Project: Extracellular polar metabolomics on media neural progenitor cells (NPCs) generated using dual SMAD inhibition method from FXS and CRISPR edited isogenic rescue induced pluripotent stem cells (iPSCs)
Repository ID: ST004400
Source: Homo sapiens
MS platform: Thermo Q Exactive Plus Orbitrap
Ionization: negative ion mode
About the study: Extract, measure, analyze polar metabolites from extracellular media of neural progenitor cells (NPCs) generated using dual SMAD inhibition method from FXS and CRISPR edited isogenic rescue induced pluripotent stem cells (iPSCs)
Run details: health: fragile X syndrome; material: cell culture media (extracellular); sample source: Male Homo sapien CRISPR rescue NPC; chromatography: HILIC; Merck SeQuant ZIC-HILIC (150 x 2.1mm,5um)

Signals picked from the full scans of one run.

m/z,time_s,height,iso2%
116.024,571,1.9e5,-
108.055,571,1.4e5,-
134.071,571,1.3e5,-
204.088,571,1.2e5,-
158.035,571,1.2e5,-
200.093,571,1.2e5,-
110.043,571,1.1e5,-
153.029,571,1.0e5,-
167.082,571,7.4e4,-
94.971,573,1.2e5,-
191.093,573,1.2e5,-
155.035,573,8.9e4,-
155.045,573,8.4e4,-
134.035,574,6.7e5,-
201.077,574,2.3e5,-
133.040,574,2.0e5,-
138.066,574,1.9e5,-
123.019,574,1.7e5,-
119.060,574,1.6e5,-
133.059,574,1.4e5,-
191.056,574,1.4e5,-
149.035,574,1.2e5,-
153.066,574,1.2e5,-
89.013,574,1.1e5,-
133.997,574,1.1e5,-
135.011,574,1.1e5,-
185.045,574,9.7e4,-
95.060,574,8.9e4,-
146.024,574,8.8e4,-
203.093,574,8.7e4,-
333.059,575,1.2e5,-
177.066,575,1.1e5,-
204.066,575,1.0e5,-
169.050,577,1.1e5,-
207.051,577,8.4e4,-
221.012,578,4.4e5,-
215.032,578,4.0e5,-
94.992,578,3.6e5,-
217.029,578,1.5e5,-
239.023,578,1.1e5,-
209.934,578,1.1e5,-
138.952,578,1.0e5,-
241.030,578,8.2e4,-
148.006,578,7.4e4,-
91.029,580,5.9e5,-
134.041,580,4.5e5,-
201.037,580,1.5e5,-
172.949,580,1.2e5,-
96.055,580,1.1e5,-
158.071,580,1.1e5,-
161.037,580,1.0e5,-
177.040,580,9.4e4,-
225.985,580,9.1e4,-
298.990,580,8.1e4,-
173.082,581,1.5e5,-
111.055,581,1.4e5,-
134.071,581,1.1e5,-
359.120,581,1.1e5,-
212.093,581,1.0e5,-
139.003,581,9.7e4,-
161.039,581,9.4e4,-
93.044,581,8.2e4,-
116.006,581,7.9e4,-
191.056,583,1.2e5,-
120.019,583,1.1e5,-
134.959,583,9.4e4,-
156.029,583,7.6e4,-
133.996,584,1.4e5,-
153.066,584,9.7e4,-
94.992,585,3.9e5,-
122.975,585,3.6e5,-
143.070,585,1.1e5,-
195.077,585,1.0e5,-
161.051,585,9.2e4,-
162.055,585,8.3e4,-
94.976,587,1.7e5,-
117.054,587,1.0e5,-
134.030,587,9.2e4,-
179.082,587,9.2e4,-
192.066,587,8.4e4,-
212.057,587,7.3e4,-
131.038,588,1.7e5,-
134.095,588,1.4e5,-
134.060,588,1.2e5,-
161.036,588,1.1e5,-
134.055,588,1.1e5,-
91.039,588,1.0e5,-
219.077,588,8.1e4,-
205.159,590,1.3e5,-
134.071,590,8.0e4,-
137.060,590,7.9e4,-
95.060,591,8.1e4,-
136.935,591,7.4e4,-
71.012,593,6.4e5,-
134.041,593,4.3e5,-
194.939,593,2.8e5,-
94.976,593,1.5e5,-
178.071,593,1.2e5,-
156.951,593,1.2e5,-
204.066,593,9.7e4,-
212.937,593,9.3e4,-
143.053,593,7.6e4,-
91.029,594,6.3e5,-
74.992,594,3.0e5,-
152.985,594,1.5e5,-
133.040,594,1.3e5,-
146.024,594,9.8e4,-
118.008,594,9.7e4,-
162.959,594,9.3e4,-
96.055,594,8.0e4,-
78.958,594,7.7e4,-
72.008,594,7.7e4,-
121.032,594,7.6e4,-
136.046,594,7.3e4,-
182.996,595,1.1e5,-
187.108,595,9.1e4,-
134.031,595,8.9e4,-
130.929,595,8.6e4,-
155.946,597,7.4e5,-
183.077,597,9.9e4,-
241.980,598,8.4e4,-
130.086,600,7.9e5,-
95.012,600,2.1e5,-
81.033,600,1.1e5,-
185.111,600,9.6e4,-
134.972,600,8.8e4,-
153.066,601,9.3e4,-
193.050,601,7.6e4,-
103.998,601,7.5e4,-
179.082,601,7.4e4,-
134.041,603,4.2e5,-
137.060,603,8.6e4,-
154.086,603,8.3e4,-
175.953,603,8.2e4,-
162.959,603,8.0e4,-
144.029,603,7.8e4,-
233.924,604,6.2e5,-
251.097,604,3.6e5,-
94.976,604,1.9e5,-
172.949,604,1.1e5,-
164.034,604,9.1e4,-
73.028,605,5.9e5,-
283.104,605,1.0e5,-
95.060,605,8.9e4,-
207.051,605,7.7e4,-
90.008,607,7.9e5,-
105.045,607,7.1e5,-
147.067,607,6.6e5,-
159.067,607,6.3e5,-
175.062,607,6.0e5,-
150.066,607,5.4e5,-
93.008,607,5.3e5,-
189.077,607,4.7e5,-
172.062,607,4.7e5,-
149.045,607,4.6e5,-
160.051,607,4.4e5,-
144.056,607,4.3e5,-
108.019,607,4.3e5,-
173.046,607,3.9e5,-
124.050,607,3.9e5,-
116.024,607,3.7e5,-
187.062,607,3.7e5,-
177.077,607,3.6e5,-
119.024,607,3.5e5,-
146.035,607,3.3e5,-
146.071,607,3.2e5,-
133.040,607,3.0e5,-
201.077,607,2.7e5,-
188.057,607,2.7e5,-
138.066,607,2.7e5,-
173.082,607,2.6e5,-
164.046,607,2.3e5,-
225.089,607,2.2e5,-
97.039,607,2.1e5,-
123.019,607,2.1e5,-
264.101,607,2.1e5,-
183.066,607,2.0e5,-
150.030,607,2.0e5,-
185.082,607,2.0e5,-
138.030,607,2.0e5,-
96.055,607,2.0e5,-
108.055,607,2.0e5,-
212.093,607,1.9e5,-
191.057,607,1.8e5,-
178.061,607,1.7e5,-
174.066,607,1.6e5,-
164.082,607,1.5e5,-
149.034,607,1.5e5,-
204.088,607,1.5e5,-
119.060,607,1.5e5,-
156.056,607,1.4e5,-
134.071,607,1.4e5,-
230.104,607,1.4e5,-
203.093,607,1.3e5,-
232.084,607,1.3e5,-
229.084,607,1.3e5,-
162.077,607,1.3e5,-
185.045,607,1.2e5,-
126.018,607,1.1e5,-
213.077,607,1.1e5,-
252.100,607,1.1e5,-
93.044,607,8.4e4,-
180.957,607,7.9e4,-
174.961,608,2.8e5,-
213.984,608,1.2e5,-
233.086,608,2.3e5,-
164.034,610,8.2e4,-
193.050,610,7.4e4,-
91.029,611,7.5e5,-
132.041,611,2.0e5,-
192.066,611,8.0e4,-
161.038,612,9.4e4,-
294.888,614,2.1e5,-
94.976,614,1.9e5,-
427.061,614,1.6e5,-
152.045,615,1.4e5,-
111.055,615,1.4e5,-
156.056,615,1.3e5,-
171.077,615,1.1e5,-
120.019,615,1.1e5,-
119.060,615,1.1e5,-
158.035,615,8.0e4,-
96.055,615,7.6e4,-
285.073,615,7.5e4,-
139.003,617,9.0e4,-
162.959,617,8.0e4,-
130.929,618,1.1e5,-
425.081,618,8.8e4,-
156.029,618,8.4e4,-
96.976,620,7.5e5,-
94.992,620,4.4e5,-
134.041,620,3.8e5,-
133.996,620,1.4e5,-
181.061,620,1.1e5,-
219.562,621,4.7e5,-
89.013,621,1.1e5,-
123.901,621,1.0e5,-
135.011,621,1.0e5,-
78.958,622,9.9e4,-
155.045,622,9.3e4,-
207.051,622,8.6e4,-
212.937,622,8.3e4,-
162.077,624,8.5e4,-
153.029,624,7.8e4,-
134.051,625,4.5e5,-
311.902,625,2.3e5,-
201.964,625,1.8e5,-
161.051,625,1.1e5,-
134.057,625,9.4e4,-
187.108,625,9.0e4,-
144.029,625,8.3e4,-
204.066,625,8.2e4,-
392.863,626,1.0e5,-
134.041,627,3.8e5,-
96.976,628,7.5e5,-
293.891,628,3.2e5,-
131.038,628,1.3e5,-
328.925,630,2.1e5,-
134.096,630,1.3e5,-
178.072,630,9.3e4,-
178.061,630,7.8e4,-
134.041,631,4.0e5,-
94.976,631,1.7e5,-
209.934,631,8.5e4,-
162.959,631,8.5e4,-
252.930,631,8.3e4,-
134.060,631,7.8e4,-
234.921,632,3.9e5,-
207.066,632,1.0e5,-
168.980,632,9.7e4,-
138.969,632,8.1e4,-
143.070,634,8.9e4,-
162.041,634,7.6e4,-
370.869,634,2.8e5,-
103.998,635,8.3e4,-
156.943,637,5.1e5,-
312.899,637,1.5e5,-
205.050,637,9.0e4,-
143.053,637,8.4e4,-
137.060,637,7.4e4,-
130.086,638,6.5e5,-
164.046,638,1.2e5,-
134.030,638,1.1e5,-
152.071,638,1.1e5,-
150.030,638,8.7e4,-
192.066,638,8.7e4,-
138.030,638,8.7e4,-
124.015,638,7.3e4,-
179.082,640,8.4e4,-
127.002,640,8.4e4,-
91.039,640,8.3e4,-
197.092,641,1.1e5,-
161.051,641,1.0e5,-
124.006,641,8.0e4,-
96.959,642,7.0e5,-
134.041,642,3.6e5,-
94.976,642,1.5e5,-
210.972,642,1.1e5,-
161.037,642,9.1e4,-
134.061,642,8.9e4,-
207.051,642,7.9e4,-
155.045,642,7.9e4,-
118.040,644,7.0e5,-
134.035,644,6.3e5,-
162.066,644,3.6e5,-
134.041,644,3.6e5,-
160.051,644,3.3e5,-
119.024,644,2.8e5,-
146.035,644,2.4e5,-
116.024,644,2.2e5,-
146.071,644,2.1e5,-
173.082,644,2.0e5,-
150.030,644,1.9e5,-
133.040,644,1.9e5,-
158.046,644,1.9e5,-
123.019,644,1.9e5,-
201.077,644,1.8e5,-
152.045,644,1.7e5,-
120.019,644,1.7e5,-
164.045,644,1.4e5,-
183.066,644,1.4e5,-
200.093,644,1.3e5,-
134.071,644,1.3e5,-
169.050,644,1.3e5,-
204.088,644,1.3e5,-
134.055,644,1.3e5,-
146.054,644,1.2e5,-
203.056,644,1.2e5,-
161.082,644,1.2e5,-
166.061,644,1.1e5,-
139.003,644,1.1e5,-
200.986,644,1.0e5,-
158.035,644,9.4e4,-
230.104,644,8.4e4,-
411.090,645,1.4e5,-
190.017,645,1.2e5,-
185.092,645,9.2e4,-
162.077,645,9.1e4,-
259.013,645,8.7e4,-
562.858,646,3.2e5,25
466.869,646,2.2e5,16
287.953,646,1.3e5,-
544.847,646,1.3e5,21
640.835,646,8.7e4,-
137.939,647,5.8e5,-
388.892,647,2.9e5,13
297.153,647,2.8e5,-
339.200,647,2.6e5,-
340.931,647,2.4e5,-
139.006,647,2.0e5,-
135.030,647,1.8e5,-
133.040,647,1.8e5,-
262.953,647,1.6e5,-
366.927,647,1.6e5,8
94.983,647,1.5e5,-
96.055,647,1.0e5,-
499.150,647,1.0e5,-
126.018,647,9.3e4,-
418.908,647,9.0e4,-
288.950,647,5.9e5,-
312.172,647,1.4e5,-
485.134,647,1.0e5,-
336.899,647,8.7e4,-
73.028,648,4.9e5,-
134.051,648,4.2e5,-
142.980,648,1.4e5,-
248.080,648,1.2e5,-
408.870,648,1.2e5,-
135.011,648,1.1e5,-
130.929,648,9.3e4,-
238.891,648,9.1e4,-
254.911,648,6.0e5,-
330.892,648,4.5e5,12
79.956,650,5.7e5,-
191.019,650,3.6e5,-
254.919,650,1.4e5,-
134.060,650,1.1e5,-
131.038,650,1.0e5,-
421.076,650,8.0e4,-
94.992,651,5.2e5,-
91.029,651,4.5e5,-
336.859,651,1.9e5,-
96.989,651,1.9e5,-
134.031,651,8.8e4,-
133.059,651,8.0e4,-
205.050,651,7.5e4,-
176.933,653,7.5e5,-
196.923,653,6.4e5,-
79.956,653,6.4e5,-
80.964,653,6.3e5,-
97.958,653,5.8e5,-
314.862,653,2.0e5,-
176.916,653,1.5e5,-
196.931,653,1.2e5,-
254.894,653,1.0e5,-
111.044,653,9.7e4,-
175.936,654,6.6e5,-
118.941,654,3.6e5,-
176.941,654,2.0e5,-
134.053,654,1.8e5,-
